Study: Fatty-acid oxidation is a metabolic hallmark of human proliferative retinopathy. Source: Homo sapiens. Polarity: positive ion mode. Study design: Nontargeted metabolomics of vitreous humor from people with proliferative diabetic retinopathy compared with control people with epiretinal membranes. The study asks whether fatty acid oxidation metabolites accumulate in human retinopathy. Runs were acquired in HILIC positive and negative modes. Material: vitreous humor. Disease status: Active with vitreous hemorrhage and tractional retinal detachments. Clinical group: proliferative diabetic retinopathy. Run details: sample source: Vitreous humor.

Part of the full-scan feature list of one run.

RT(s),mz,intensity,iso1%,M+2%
110,127.123,4.0e5,-,-
110,265.216,3.9e5,-,-
110,221.190,3.7e5,-,-
110,209.190,3.5e5,-,-
110,327.216,3.2e5,-,-
110,311.221,3.1e5,-,-
110,311.185,3.1e5,-,-
110,440.154,2.4e5,-,-
110,287.200,2.1e5,-,-
110,236.222,1.9e5,-,-
110,115.039,1.9e5,-,-
110,323.221,1.6e5,-,-
110,272.114,1.6e5,-,-
110,341.232,1.5e5,-,-
110,247.205,1.1e5,-,-
110,478.233,9.4e5,32,-
110,478.204,8.4e5,28,-
110,237.185,8.3e5,13,-
110,388.160,7.4e5,-,-
110,434.208,5.4e5,21,-
110,302.196,3.9e5,-,-
110,191.179,3.5e5,-,-
110,281.211,3.0e5,-,-
110,265.180,2.8e5,-,-
110,201.164,2.3e5,-,-
110,284.141,2.3e5,-,-
110,362.093,2.2e5,-,-
110,141.127,2.1e5,-,-
110,319.227,2.1e5,-,-
110,275.237,1.8e5,-,-
110,267.149,1.7e5,-,-
110,351.216,1.7e5,-,-
110,275.200,1.6e5,-,-
110,110.096,1.6e5,-,-
110,364.196,1.6e5,-,-
110,286.209,1.3e5,-,-
110,247.169,1.2e5,-,-
111,334.186,1.3e6,17,-
111,253.180,8.9e5,-,-
111,446.207,8.2e5,28,-
111,219.174,7.2e5,-,-
111,299.112,6.3e5,-,-
111,327.008,6.1e5,-,-
111,223.169,5.8e5,-,-
111,329.005,5.6e5,-,-
111,449.148,5.3e5,-,-
111,302.232,4.2e5,-,-
111,371.133,3.4e5,-,-
111,311.139,2.8e5,-,-
111,376.196,2.7e5,-,-
111,353.123,2.6e5,-,-
111,448.254,2.1e5,-,-
111,332.206,1.9e5,-,-
111,301.201,1.9e5,-,-
111,274.201,1.7e5,-,-
111,313.201,1.7e5,-,-
111,404.264,1.6e5,-,-
111,331.002,1.6e5,-,-
111,406.207,1.5e5,-,-
111,369.227,1.5e5,-,-
111,166.086,1.5e5,-,-
111,687.266,1.2e5,-,-
111,413.305,1.4e6,34,-
111,123.117,1.1e6,-,-
111,227.091,7.4e5,-,-
111,271.190,4.5e5,-,-
111,299.185,3.6e5,-,-
111,283.190,3.5e5,-,-
111,281.175,3.3e5,-,-
111,309.206,3.1e5,-,-
111,326.144,3.0e5,-,-
111,632.635,2.8e5,-,-
111,657.255,2.7e5,-,-
111,251.000,2.6e5,-,-
111,257.174,2.3e5,-,-
111,263.200,2.3e5,-,-
111,279.195,2.3e5,-,-
111,297.206,2.2e5,-,-
111,388.233,2.1e5,-,-
111,178.035,1.8e5,-,-
111,650.645,1.8e5,-,-
111,288.217,1.6e5,-,-
111,335.221,1.6e5,-,-
111,655.276,1.5e5,-,-
111,304.212,1.2e5,-,-
112,448.186,9.3e5,24,-
112,630.618,8.2e5,44,-
112,279.113,7.3e5,16,-
112,235.169,6.9e5,-,-
112,648.629,6.2e5,38,-
112,172.133,5.2e5,-,-
112,225.148,4.5e5,-,-
112,181.086,4.3e5,-,-
112,221.153,3.5e5,-,-
112,301.164,3.3e5,-,-
112,229.107,3.0e5,-,-
112,243.159,3.0e5,-,-
112,374.217,2.9e5,-,-
112,628.602,2.9e5,-,-
112,336.201,2.7e5,-,-
